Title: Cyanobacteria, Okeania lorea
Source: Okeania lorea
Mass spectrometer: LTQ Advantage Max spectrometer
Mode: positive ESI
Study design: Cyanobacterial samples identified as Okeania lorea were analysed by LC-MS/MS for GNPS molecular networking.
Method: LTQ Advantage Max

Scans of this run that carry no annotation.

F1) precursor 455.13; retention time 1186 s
177.193 ... 9
178.916 ... 9
195.870 ... 5
211.181 ... 8
222.803 ... 9
272.991 ... 6
290.889 ... 15
325.234 ... 15
326.017 ... 17
327.308 ... 8
380.784 ... 23
392.098 ... 12
396.314 ... 6
401.985 ... 7
408.830 ... 18
410.002 ... 47
413.157 ... 12
416.833 ... 11
418.981 ... 63
419.826 ... 100
420.427 ... 11
427.710 ... 24
430.758 ... 7
435.084 ... 9
436.868 ... 83
437.674 ... 73
440.314 ... 7
441.029 ... 6

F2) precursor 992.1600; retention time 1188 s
429.115 ... 38
472.129 ... 19
515.312 ... 59
527.063 ... 71
583.308 ... 25
636.099 ... 8
661.771 ... 6
663.200 ... 40
677.018 ... 7
677.688 ... 15
682.617 ... 33
707.436 ... 15
746.283 ... 10
816.959 ... 66
822.660 ... 34
829.518 ... 12
830.858 ... 74
844.750 ... 20
864.964 ... 23
883.776 ... 23
906.302 ... 10
931.373 ... 12
947.120 ... 58
955.372 ... 15
957.885 ... 9
959.154 ... 41
963.300 ... 42
973.329 ... 100

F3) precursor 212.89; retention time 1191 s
120.946 ... 23
155.118 ... 19
157.057 ... 50
170.933 ... 59
182.072 ... 41
185.197 ... 100

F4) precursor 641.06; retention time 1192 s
243.166 ... 3
439.254 ... 2
457.007 ... 2
475.257 ... 2
501.092 ... 7
510.110 ... 3
519.292 ... 7
536.090 ... 13
537.099 ... 12
537.728 ... 3
553.424 ... 17
554.103 ... 49
563.333 ... 6
567.942 ... 2
568.732 ... 3
579.189 ... 8
580.757 ... 19
581.411 ... 7
582.017 ... 2
597.245 ... 20
604.220 ... 4
604.847 ... 6
605.580 ... 4
609.011 ... 2
622.252 ... 27
623.107 ... 100

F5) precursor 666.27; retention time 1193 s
191.223 ... 21
232.205 ... 17
293.002 ... 8
325.119 ... 32
326.275 ... 8
336.209 ... 10
392.277 ... 10
457.432 ... 20
468.101 ... 9
474.146 ... 8
476.221 ... 7
486.534 ... 11
515.534 ... 22
516.243 ... 100
532.331 ... 10
560.408 ... 8
562.310 ... 9
587.512 ... 9
589.162 ... 16
592.352 ... 77
593.333 ... 22
605.242 ... 9
610.475 ... 9
622.094 ... 9
623.625 ... 10
624.273 ... 12
647.696 ... 13
648.408 ... 94

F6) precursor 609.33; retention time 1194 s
298.052 ... 12
364.234 ... 12
390.948 ... 5
416.477 ... 10
417.184 ... 33
510.514 ... 2
511.319 ... 6
519.096 ... 9
531.311 ... 4
537.484 ... 3
548.947 ... 13
555.228 ... 2
558.926 ... 2
563.209 ... 3
565.042 ... 5
572.791 ... 4
576.774 ... 3
580.274 ... 3
590.664 ... 24
591.320 ... 100

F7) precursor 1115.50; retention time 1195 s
609.536 ... 2
856.232 ... 3
856.919 ... 2
967.495 ... 3
968.732 ... 31
969.642 ... 100
987.415 ... 4
1001.770 ... 5
1002.446 ... 25
1070.497 ... 2
1071.502 ... 3

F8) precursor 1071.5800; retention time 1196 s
798.442 ... 8
923.531 ... 3
924.576 ... 15
925.397 ... 21
942.348 ... 3
943.633 ... 21
944.413 ... 100
1039.797 ... 6

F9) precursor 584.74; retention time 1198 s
201.203 ... 15
284.248 ... 34
290.254 ... 16
299.712 ... 18
307.914 ... 16
332.049 ... 17
380.655 ... 36
392.126 ... 29
410.254 ... 32
452.417 ... 100
457.665 ... 30
464.733 ... 62
481.271 ... 25
515.925 ... 43
524.030 ... 28
531.661 ... 23
547.677 ... 36
550.207 ... 33
553.013 ... 31
554.788 ... 41
561.733 ... 19
563.923 ... 27
565.627 ... 18
566.285 ... 28
567.212 ... 16
570.895 ... 45
572.992 ... 40
574.944 ... 24

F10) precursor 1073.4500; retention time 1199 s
798.611 ... 2
799.440 ... 5
925.474 ... 5
926.542 ... 23
944.447 ... 15
945.453 ... 100

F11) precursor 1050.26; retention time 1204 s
463.209 ... 11
483.576 ... 9
486.302 ... 9
536.188 ... 7
580.132 ... 8
589.541 ... 10
618.252 ... 26
664.569 ... 7
719.816 ... 9
764.682 ... 7
807.598 ... 12
871.815 ... 6
887.597 ... 8
903.133 ... 11
903.967 ... 21
976.103 ... 20
986.989 ... 18
988.511 ... 7
991.635 ... 6
992.773 ... 7
999.396 ... 7
1011.527 ... 7
1013.840 ... 9
1016.722 ... 36
1018.703 ... 16
1022.777 ... 6
1024.339 ... 10
1031.177 ... 100

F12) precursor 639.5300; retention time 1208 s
477.203 ... 7
479.334 ... 4
487.449 ... 19
510.254 ... 5
524.314 ... 9
535.190 ... 12
542.153 ... 15
545.472 ... 10
552.127 ... 35
553.032 ... 6
561.413 ... 9
565.435 ... 7
569.427 ... 9
570.881 ... 7
573.421 ... 5
575.153 ... 7
579.021 ... 45
579.973 ... 54
589.059 ... 11
593.953 ... 5
595.009 ... 19
603.171 ... 25
606.598 ... 50
607.476 ... 14
616.301 ... 10
621.088 ... 100
627.593 ... 5
629.226 ... 5

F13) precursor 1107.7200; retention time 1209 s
320.201 ... 34
647.377 ... 28
754.991 ... 31
781.950 ... 28
797.077 ... 28
829.602 ... 39
847.573 ... 23
863.142 ... 25
873.282 ... 45
905.151 ... 26
923.566 ... 51
926.404 ... 36
957.236 ... 37
960.187 ... 100
960.806 ... 78
964.722 ... 35
969.980 ... 57
980.561 ... 30
1021.260 ... 35
1062.351 ... 83
1064.568 ... 22
1071.293 ... 37
1074.228 ... 57
1075.495 ... 22
1076.804 ... 39
1080.298 ... 46
1088.231 ... 51
1088.921 ... 26

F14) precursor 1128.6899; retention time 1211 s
854.399 ... 6
980.865 ... 9
981.579 ... 37
982.646 ... 13
999.706 ... 16
1000.447 ... 100
1001.498 ... 15
1083.301 ... 6
1084.379 ... 3

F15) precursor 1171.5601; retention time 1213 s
550.667 ... 2
551.425 ... 4
565.298 ... 3
623.526 ... 5
863.507 ... 5
881.655 ... 3
1008.822 ... 2
1009.461 ... 13
1023.346 ... 3
1024.745 ... 30
1025.589 ... 100
1027.155 ... 44
1027.767 ... 40
1067.522 ... 4
1139.526 ... 11

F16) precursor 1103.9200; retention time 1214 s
641.875 ... 2
647.251 ... 3
846.944 ... 2
859.461 ... 5
896.086 ... 2
900.505 ... 3
917.105 ... 3
924.792 ... 2
937.040 ... 3
943.620 ... 4
955.582 ... 15
956.565 ... 100
957.553 ... 18
958.292 ... 6
961.214 ... 4
975.226 ... 4
976.343 ... 2
998.024 ... 3
1021.262 ... 3
1045.836 ... 12
1046.661 ... 12
1047.427 ... 3
1058.107 ... 3
1059.713 ... 3
1060.323 ... 4
1074.148 ... 2
1084.448 ... 3
1085.219 ... 8

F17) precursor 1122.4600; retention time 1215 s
519.170 ... 6
531.337 ... 11
581.327 ... 9
608.642 ... 10
724.361 ... 9
777.021 ... 42
777.857 ... 6
868.468 ... 7
877.776 ... 6
927.499 ... 24
935.288 ... 6
961.697 ... 8
979.220 ... 9
990.107 ... 10
993.362 ... 20
1006.750 ... 11
1023.102 ... 13
1057.978 ... 7
1059.725 ... 10
1060.636 ... 8
1075.794 ... 11
1076.924 ... 14
1078.188 ... 100
1078.996 ... 20
1085.012 ... 18
1090.490 ... 11
1093.792 ... 31
1102.984 ... 17

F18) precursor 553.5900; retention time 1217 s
213.148 ... 2
233.272 ... 2
244.978 ... 7
333.261 ... 3
399.270 ... 4
412.907 ... 4
422.207 ... 4
436.358 ... 3
441.817 ... 3
444.224 ... 6
453.817 ... 4
462.060 ... 7
463.651 ... 3
470.874 ... 4
480.148 ... 100
481.147 ... 3
493.026 ... 6
495.179 ... 3
507.878 ... 2
509.287 ... 6
510.777 ... 3
525.175 ... 18
525.794 ... 4
533.474 ... 4
535.156 ... 34
535.795 ... 9
537.020 ... 5
538.887 ... 4

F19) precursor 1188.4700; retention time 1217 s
914.511 ... 10
1040.785 ... 11
1041.534 ... 16
1042.620 ... 4
1059.622 ... 9
1060.543 ... 100

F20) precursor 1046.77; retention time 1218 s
569.699 ... 4
625.096 ... 5
651.195 ... 3
745.335 ... 13
746.731 ... 17
747.713 ... 15
748.565 ... 8
766.938 ... 3
771.422 ... 3
773.545 ... 3
865.688 ... 13
867.455 ... 2
897.448 ... 9
898.394 ... 18
899.536 ... 100
900.473 ... 13
901.141 ... 5
917.096 ... 3
941.374 ... 8
942.087 ... 3
943.976 ... 4
981.293 ... 7
984.616 ... 3
999.089 ... 7
1012.421 ... 2
1013.567 ... 2
1027.599 ... 8
1028.326 ... 4

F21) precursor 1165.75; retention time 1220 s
699.584 ... 4
767.169 ... 3
790.898 ... 4
809.744 ... 5
846.247 ... 3
923.518 ... 12
925.639 ... 5
940.334 ... 11
1016.354 ... 3
1018.204 ... 100
1019.345 ... 31
1019.978 ... 12
1028.176 ... 4
1037.614 ... 31
1055.186 ... 12
1078.379 ... 6
1083.943 ... 10
1084.608 ... 19
1119.171 ... 14
1125.801 ... 4
1127.069 ... 21
1128.390 ... 25
1132.453 ... 14
1133.414 ... 13
1134.035 ... 9
1134.639 ... 8
1135.268 ... 6
1147.277 ... 16

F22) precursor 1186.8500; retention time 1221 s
912.471 ... 7
1038.797 ... 5
1039.530 ... 32
1040.596 ... 15
1041.755 ... 3
1057.731 ... 11
1058.580 ... 100

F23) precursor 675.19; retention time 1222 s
556.483 ... 8
557.273 ... 100
588.029 ... 25
614.568 ... 11
615.292 ... 86
616.331 ... 65
642.233 ... 3
643.046 ... 99
646.705 ... 5
656.577 ... 3

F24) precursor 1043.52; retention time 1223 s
599.257 ... 14
745.253 ... 70
789.230 ... 2
896.916 ... 25
897.516 ... 100
914.828 ... 6
915.732 ... 10
939.060 ... 3
1010.375 ... 2
1011.542 ... 5
1024.877 ... 2

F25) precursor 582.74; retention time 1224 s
202.860 ... 5
298.924 ... 4
321.704 ... 6
328.343 ... 5
331.229 ... 4
386.428 ... 3
462.954 ... 5
470.532 ... 4
496.591 ... 5
502.780 ... 15
509.089 ... 100
510.025 ... 4
511.023 ... 5
519.874 ... 14
521.118 ... 4
536.418 ... 10
537.178 ... 6
539.001 ... 4
539.898 ... 4
544.542 ... 5
545.911 ... 7
552.967 ... 7
554.380 ... 3
555.207 ... 3
561.135 ... 4
564.060 ... 16
564.882 ... 7
565.940 ... 16

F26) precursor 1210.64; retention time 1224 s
1062.911 ... 19
1063.708 ... 100
1064.709 ... 48
1105.612 ... 3
1135.614 ... 3

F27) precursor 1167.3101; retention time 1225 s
430.306 ... 27
604.184 ... 11
607.959 ... 12
704.463 ... 16
749.186 ... 59
765.076 ... 15
780.554 ... 10
939.193 ... 61
964.731 ... 28
981.401 ... 25
988.192 ... 17
1010.408 ... 27
1020.557 ... 13
1021.689 ... 76
1038.993 ... 11
1071.564 ... 21
1084.505 ... 25
1100.482 ... 11
1107.022 ... 22
1114.427 ... 12
1119.764 ... 36
1123.211 ... 13
1134.510 ... 45
1135.492 ... 88
1144.298 ... 47
1145.442 ... 23
1146.748 ... 100
1148.536 ... 34

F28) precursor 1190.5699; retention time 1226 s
915.596 ... 9
916.560 ... 5
1041.565 ... 6
1042.576 ... 29
1043.660 ... 21
1061.357 ... 93
1062.573 ... 100

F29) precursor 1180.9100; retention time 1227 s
420.213 ... 18
444.316 ... 46
849.249 ... 13
875.439 ... 29
891.725 ... 11
918.787 ... 28
923.668 ... 10
926.962 ... 18
1008.341 ... 53
1011.258 ... 11
1023.719 ... 17
1034.445 ... 15
1061.031 ... 13
1081.901 ... 15
1087.206 ... 44
1092.561 ... 23
1102.720 ... 31
1113.154 ... 22
1116.393 ... 50
1118.358 ... 24
1134.990 ... 35
1136.818 ... 22
1144.023 ... 12
1145.803 ... 28
1146.452 ... 20
1148.344 ... 38
1149.598 ... 100
1161.608 ... 40

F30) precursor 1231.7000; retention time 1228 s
1063.572 ... 3
1082.988 ... 3
1083.644 ... 14
1084.770 ... 34
1085.677 ... 100
1086.871 ... 6
1118.664 ... 4
1127.477 ... 6
1198.815 ... 3
1199.557 ... 3

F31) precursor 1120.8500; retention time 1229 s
333.385 ... 5
498.220 ... 20
564.406 ... 5
678.671 ... 4
775.263 ... 25
778.015 ... 12
809.070 ... 9
866.443 ... 12
877.114 ... 11
890.189 ... 14
927.194 ... 9
941.139 ... 10
952.696 ... 4
972.144 ... 8
973.489 ... 100
974.388 ... 33
989.991 ... 27
992.928 ... 25
1019.565 ... 7
1022.627 ... 35
1034.611 ... 25
1061.419 ... 4
1075.697 ... 5
1083.459 ... 4
1084.840 ... 14
1087.195 ... 3
1101.256 ... 27
1102.033 ... 8

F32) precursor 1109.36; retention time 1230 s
443.760 ... 23
499.327 ... 23
588.679 ... 18
723.495 ... 26
738.588 ... 22
759.832 ... 23
764.600 ... 20
765.588 ... 25
791.035 ... 41
847.612 ... 29
912.416 ... 57
937.618 ... 19
963.435 ... 56
1004.258 ... 18
1009.549 ... 31
1040.511 ... 69
1045.124 ... 18
1046.411 ... 100
1056.587 ... 21
1064.657 ... 54
1075.643 ... 33
1076.713 ... 24
1077.546 ... 99
1080.696 ... 49
1081.895 ... 22
1089.623 ... 43
1090.459 ... 72
1091.414 ... 37

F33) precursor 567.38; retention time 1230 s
393.372 ... 4
407.194 ... 15
420.670 ... 4
421.355 ... 48
422.258 ... 15
423.322 ... 2
435.206 ... 5
436.227 ... 3
451.299 ... 2
465.163 ... 4
466.228 ... 3
475.570 ... 8
476.279 ... 17
477.258 ... 5
479.218 ... 16
480.271 ... 4
493.487 ... 34
494.229 ... 100
495.351 ... 23
506.609 ... 3
507.241 ... 14
508.218 ... 4
535.258 ... 4
537.545 ... 4
538.199 ... 14
539.231 ... 6
549.446 ... 3
552.231 ... 2

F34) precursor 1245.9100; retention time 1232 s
972.447 ... 11
1098.699 ... 7
1099.516 ... 18
1100.872 ... 2
1116.946 ... 4
1117.755 ... 14
1118.447 ... 100

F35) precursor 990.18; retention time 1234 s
304.210 ... 8
347.115 ... 9
355.764 ... 14
394.400 ... 27
527.421 ... 17
655.442 ... 14
668.917 ... 11
677.327 ... 23
687.074 ... 54
737.402 ... 16
774.048 ... 8
827.267 ... 7
843.628 ... 17
851.370 ... 5
861.703 ... 5
904.119 ... 34
945.651 ... 78
957.630 ... 100
959.416 ... 28
960.044 ... 7
966.186 ... 30
971.292 ... 42
971.936 ... 19

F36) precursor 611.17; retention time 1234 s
493.211 ... 3
494.177 ... 4
532.082 ... 4
537.226 ... 35
538.206 ... 25
550.191 ... 4
551.180 ... 12
565.236 ... 30
567.188 ... 100
578.366 ... 2
579.032 ... 5
582.525 ... 3
592.326 ... 2
593.268 ... 6

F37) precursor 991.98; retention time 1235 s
353.112 ... 19
384.320 ... 10
433.220 ... 12
434.714 ... 9
439.745 ... 12
511.622 ... 10
562.919 ... 11
579.070 ... 19
641.617 ... 16
655.052 ... 11
658.384 ... 20
666.563 ... 17
678.773 ... 28
727.621 ... 9
760.844 ... 21
797.321 ... 7
807.386 ... 14
823.548 ... 8
824.531 ... 12
829.776 ... 21
855.283 ... 8
887.260 ... 16
911.495 ... 23
927.698 ... 17
955.429 ... 13
958.581 ... 23
959.921 ... 100
973.397 ... 17

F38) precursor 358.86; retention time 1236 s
314.187 ... 6
340.299 ... 100
341.316 ... 20
356.373 ... 5

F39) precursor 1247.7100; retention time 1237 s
972.824 ... 4
973.663 ... 9
1099.690 ... 21
1100.690 ... 26
1101.753 ... 9
1117.818 ... 3
1118.623 ... 23
1119.499 ... 100
1120.692 ... 25

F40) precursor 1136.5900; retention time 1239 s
485.056 ... 38
600.238 ... 49
707.414 ... 18
778.442 ... 14
803.687 ... 29
835.352 ... 20
838.499 ... 21
883.794 ... 24
893.553 ... 50
963.604 ... 25
989.962 ... 89
1008.037 ... 52
1042.630 ... 15
1059.394 ... 22
1066.515 ... 23
1068.629 ... 23
1076.283 ... 100
1092.214 ... 71
1095.159 ... 33
1098.887 ... 46
1100.411 ... 66
1103.292 ... 34
1104.675 ... 63
1109.450 ... 40
1113.145 ... 72
1114.055 ... 52
1116.805 ... 43
1121.293 ... 38

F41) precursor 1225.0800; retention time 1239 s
613.078 ... 14
659.126 ... 13
737.781 ... 20
855.543 ... 22
866.538 ... 16
879.216 ... 23
881.787 ... 20
894.685 ... 15
983.921 ... 17
1026.839 ... 39
1045.581 ... 28
1077.487 ... 30
1078.747 ... 100
1080.131 ... 27
1083.159 ... 32
1096.641 ... 23
1097.560 ... 23
1109.292 ... 38
1110.935 ... 20
1142.838 ... 21
1166.673 ... 24
1180.027 ... 66
1181.457 ... 25
1188.203 ... 43
1192.439 ... 23
1193.402 ... 38
1194.138 ... 31
1207.442 ... 24

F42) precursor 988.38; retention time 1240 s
391.124 ... 56
610.447 ... 73
641.295 ... 33
664.645 ... 40
688.153 ... 76
689.903 ... 45
751.423 ... 62
763.403 ... 30
777.159 ... 38
809.211 ... 57
819.412 ... 60
827.266 ... 44
829.365 ... 37
840.376 ... 28
841.617 ... 52
858.590 ... 40
875.351 ... 32
877.530 ... 64
891.063 ... 47
943.621 ... 97
945.584 ... 49
947.217 ... 33
955.560 ... 89
956.457 ... 100
958.053 ... 52
960.632 ... 50
968.543 ... 30
969.363 ... 34

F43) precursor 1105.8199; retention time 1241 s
611.782 ... 4
659.354 ... 4
797.500 ... 4
802.650 ... 5
803.584 ... 11
804.793 ... 52
805.574 ... 52
806.757 ... 29
849.575 ... 8
861.579 ... 21
882.440 ... 8
908.854 ... 4
936.526 ... 7
943.468 ... 10
944.172 ... 14
955.902 ... 23
956.750 ... 22
957.557 ... 29
958.297 ... 100
958.915 ... 53
991.275 ... 20
1000.830 ... 5
1033.439 ... 11
1049.659 ... 18
1058.286 ... 7
1065.827 ... 7
1086.330 ... 22
1087.414 ... 5

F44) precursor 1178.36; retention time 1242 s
569.336 ... 20
573.628 ... 13
647.017 ... 23
715.119 ... 3
723.500 ... 25
847.655 ... 7
862.461 ... 17
929.359 ... 44
998.549 ... 17
1001.211 ... 8
1001.830 ... 2
1005.948 ... 21
1015.729 ... 12
1030.592 ... 95
1031.507 ... 100
1032.648 ... 51
1049.718 ... 45
1090.889 ... 12
1091.631 ... 24
1092.474 ... 8
1109.231 ... 17
1131.683 ... 13
1133.631 ... 70
1141.365 ... 47
1155.356 ... 23
1158.597 ... 70
1159.478 ... 45
1160.819 ... 8

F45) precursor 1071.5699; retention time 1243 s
923.763 ... 21
924.642 ... 63
925.546 ... 100
967.090 ... 3
967.817 ... 3
973.558 ... 6
1038.506 ... 6
1039.358 ... 2

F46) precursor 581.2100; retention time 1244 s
296.228 ... 4
308.998 ... 7
358.931 ... 5
386.832 ... 3
407.783 ... 4
434.104 ... 4
435.003 ... 10
449.261 ... 3
452.118 ... 4
466.556 ... 10
491.349 ... 4
503.425 ... 5
507.484 ... 100
508.680 ... 6
516.090 ... 4
521.359 ... 5
533.043 ... 7
533.928 ... 5
536.243 ... 12
537.937 ... 14
545.029 ... 10
549.136 ... 3
551.344 ... 7
552.242 ... 5
553.138 ... 14
562.248 ... 4
563.154 ... 29
565.505 ... 7

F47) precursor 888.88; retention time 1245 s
479.116 ... 23
542.413 ... 45
545.152 ... 23
578.284 ... 29
581.792 ... 31
588.464 ... 26
591.072 ... 24
610.348 ... 36
622.361 ... 26
715.570 ... 64
727.927 ... 26
733.756 ... 23
740.153 ... 30
749.964 ... 26
760.315 ... 37
778.268 ... 23
815.541 ... 27
824.904 ... 25
844.601 ... 23
845.960 ... 44
852.345 ... 70
856.339 ... 55
857.600 ... 40
858.942 ... 81
869.907 ... 100
870.686 ... 55
871.562 ... 26
874.184 ... 38

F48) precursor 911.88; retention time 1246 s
764.652 ... 14
765.481 ... 100
766.595 ... 30
879.341 ... 6
880.351 ... 3

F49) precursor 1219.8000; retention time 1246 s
532.087 ... 2
591.845 ... 3
1037.422 ... 3
1038.582 ... 5
1058.524 ... 3
1071.725 ... 15
1072.660 ... 100
1073.861 ... 14
1200.468 ... 11
1201.868 ... 4

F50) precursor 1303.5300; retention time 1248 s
1030.596 ... 14
1155.417 ... 5
1156.485 ... 9
1157.116 ... 9
1157.718 ... 100
1159.005 ... 2
1174.516 ... 9
1175.657 ... 13
1176.475 ... 84

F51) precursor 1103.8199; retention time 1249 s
497.670 ... 5
519.264 ... 3
804.289 ... 15
804.982 ... 5
829.571 ... 5
831.412 ... 3
841.259 ... 4
846.383 ... 4
858.427 ... 9
860.172 ... 4
878.328 ... 3
900.453 ... 3
903.631 ... 3
914.910 ... 4
928.681 ... 4
955.493 ... 12
956.508 ... 100
957.629 ... 26
1024.652 ... 3
1026.167 ... 4
1040.525 ... 9
1056.677 ... 8
1070.545 ... 47
1071.837 ... 11
1083.189 ... 4
1084.106 ... 9
1084.949 ... 6
1087.528 ... 3
